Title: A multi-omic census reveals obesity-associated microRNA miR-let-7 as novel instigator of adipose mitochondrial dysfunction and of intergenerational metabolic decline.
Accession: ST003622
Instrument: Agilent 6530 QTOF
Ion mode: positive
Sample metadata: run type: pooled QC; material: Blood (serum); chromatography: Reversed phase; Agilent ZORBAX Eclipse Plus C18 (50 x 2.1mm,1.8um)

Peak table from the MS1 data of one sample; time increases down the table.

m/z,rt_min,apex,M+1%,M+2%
837.238,4.26,8.4e2,-,-
849.219,4.26,8.1e2,73,-
76.040,4.27,1.9e3,-,-
735.775,4.27,1.4e3,32,-
381.140,4.27,1.2e3,-,-
841.238,4.27,9.6e2,-,-
305.153,4.27,8.5e2,-,-
347.131,4.27,3.7e3,-,-
311.170,4.27,1.6e3,-,-
432.086,4.27,1.1e3,-,-
597.784,4.27,1.1e3,-,-
781.844,4.27,8.8e2,-,-
118.086,4.28,3.8e3,13,-
420.225,4.28,2.4e3,50,-
262.164,4.28,1.7e3,-,-
284.149,4.28,1.5e3,-,-
685.851,4.28,1.4e3,101,-
597.255,4.28,1.1e3,-,-
110.010,4.28,6.9e2,-,-
588.747,4.28,6.8e2,-,-
838.447,4.28,4.0e3,-,-
419.730,4.28,3.8e3,-,-
619.233,4.28,1.9e3,-,-
597.262,4.28,1.5e3,-,-
295.140,4.28,9.8e2,-,-
614.280,4.28,9.4e2,-,-
620.754,4.28,7.8e2,-,-
144.081,4.29,3.5e3,-,-
145.047,4.29,1.2e3,-,-
792.759,4.30,3.7e3,145,-
800.422,4.30,1.1e3,-,-
652.795,4.30,2.6e3,78,-
411.181,4.30,7.6e2,-,-
139.964,4.30,7.5e2,-,-
325.145,4.31,4.1e3,34,-
665.253,4.31,1.7e3,-,-
179.991,4.31,1.4e3,-,-
373.238,4.31,1.2e3,-,-
273.086,4.31,9.5e2,-,-
60.045,4.31,7.3e2,-,-
90.511,4.31,7.3e2,-,-
669.355,4.32,1.2e3,-,-
133.088,4.32,8.0e2,-,-
179.127,4.32,1.5e3,-,-
1003.033,4.32,1.3e3,-,-
201.109,4.32,1.3e3,-,-
803.227,4.32,6.8e2,-,-
219.042,4.33,2.3e3,-,-
669.021,4.33,2.2e3,-,-
802.632,4.33,2.1e3,-,-
802.828,4.33,1.7e3,-,-
802.423,4.33,1.6e3,-,-
1002.779,4.33,9.6e2,-,-
154.967,4.33,8.5e2,-,-
476.267,4.33,7.0e2,-,-
668.859,4.33,1.9e3,98,-
90.507,4.33,1.0e3,-,-
125.986,4.34,3.1e3,-,-
284.171,4.34,2.3e3,-,-
803.030,4.34,1.2e3,-,-
375.151,4.34,1.1e3,-,-
668.692,4.34,1.1e3,-,-
145.051,4.34,9.6e2,-,-
369.164,4.34,8.1e2,-,-
167.015,4.35,1.2e3,-,-
195.993,4.35,1.1e3,-,-
205.100,4.35,1.1e3,-,-
84.960,4.35,8.8e2,-,-
663.261,4.35,7.1e2,-,-
765.378,4.35,3.5e3,50,-
276.064,4.35,3.5e3,-,-
114.073,4.35,2.1e3,-,-
358.199,4.35,1.6e3,-,-
159.003,4.35,8.0e2,-,-
100.156,4.35,7.7e2,-,-
190.110,4.35,6.8e2,-,-
245.186,4.36,3.6e3,-,-
210.170,4.36,1.5e3,-,-
97.969,4.36,1.4e3,-,-
178.122,4.36,1.1e3,-,-
110.012,4.36,1.1e3,-,-
113.962,4.36,8.4e2,-,-
103.954,4.36,7.2e2,-,-
344.681,4.36,3.6e3,-,-
377.178,4.36,3.5e3,-,-
358.148,4.36,2.5e3,-,-
259.113,4.36,1.5e3,-,-
237.135,4.36,8.0e2,-,-
59.052,4.36,7.2e2,-,-
172.956,4.36,6.8e2,-,-
401.277,4.37,1.9e3,-,-
231.108,4.37,1.1e3,-,-
116.975,4.37,8.9e2,-,-
136.051,4.37,7.9e2,-,-
391.157,4.37,2.0e3,-,-
430.720,4.37,1.8e3,-,-
207.066,4.37,1.6e3,-,-
102.127,4.37,1.2e3,-,-
775.038,4.37,1.0e3,-,-
744.154,4.37,9.7e2,-,-
